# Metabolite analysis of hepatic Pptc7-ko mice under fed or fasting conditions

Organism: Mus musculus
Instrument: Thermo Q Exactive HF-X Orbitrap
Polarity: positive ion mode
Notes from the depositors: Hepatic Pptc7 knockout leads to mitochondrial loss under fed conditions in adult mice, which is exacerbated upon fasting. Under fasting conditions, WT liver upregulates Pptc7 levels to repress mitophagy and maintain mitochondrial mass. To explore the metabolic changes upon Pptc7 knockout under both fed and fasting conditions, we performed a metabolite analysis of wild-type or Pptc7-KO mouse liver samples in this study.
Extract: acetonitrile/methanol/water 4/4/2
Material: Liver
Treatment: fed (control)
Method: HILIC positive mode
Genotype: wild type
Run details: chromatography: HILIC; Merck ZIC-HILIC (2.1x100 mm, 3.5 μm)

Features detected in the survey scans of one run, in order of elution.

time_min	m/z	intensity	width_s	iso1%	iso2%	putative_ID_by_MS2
2.55	274.2735	1.2e8	13	18	2
2.62	318.2996	1.1e7	13	19	2
2.81	246.2423	2.7e7	16	15	1	C14H32NO2+
2.85	330.3359	5.0e6	11	22	3	C20H44NO2+
2.90	316.3204	8.5e6	12	21	-	C19H42NO2+
2.98	302.3047	2.5e7	12	20	2	C18H40NO2+
3.05	124.0869	4.6e6	54	8	-	C6H10N3+
3.08	288.2890	2.6e7	12	19	-
3.10	212.1178	1.2e7	18	14	-
3.16	275.2769	4.5e7	14	-	-
3.16	159.0275	1.7e7	24	6	-
3.20	274.2736	2.6e8	14	-	-
3.20	137.0457	1.1e8	24	6	-
3.33	318.2996	2.1e7	14	20	2
3.39	246.2424	9.3e7	13	16	1	C14H32NO2+
3.49	136.0480	4.8e6	18	5	-
3.50	114.0664	1.1e8	25	5	-	C4H8N3O+
3.55	136.0480	4.5e6	6	-	-
3.56	776.5111	8.2e6	20	52	15
3.56	290.2683	5.6e6	16	19	-	C16H36NO3+
3.71	130.1589	5.8e6	56	-	-
3.77	218.2111	4.7e7	15	13	1	C12H28NO2+
3.77	480.2771	4.2e6	31	27	4
3.90	212.1180	2.6e8	14	14	1
3.90	874.5629	6.8e6	15	65	20
3.99	232.1183	4.5e6	11	12	9
4.00	214.2524	4.0e6	14	-	-
4.14	230.2475	4.5e6	119	-	-
4.58	131.1622	1.2e7	13	-	-
4.62	130.1590	1.2e8	13	-	-
4.63	792.6037	4.3e6	12	52	-
4.92	274.2735	1.4e7	15	17	1
4.92	254.1052	5.0e6	21	11	4
4.92	685.4345	4.6e6	164	45	11
5.04	329.2792	7.4e6	14	19	-
5.28	230.2475	2.3e7	14	15	1
5.62	202.2162	5.7e6	17	-	-
5.72	218.2111	1.3e7	18	-	-	C12H28NO2+
5.76	112.0507	7.1e6	31	5	-	C4H6N3O+
5.92	289.2480	1.1e7	17	17	1	C15H33N2O3+
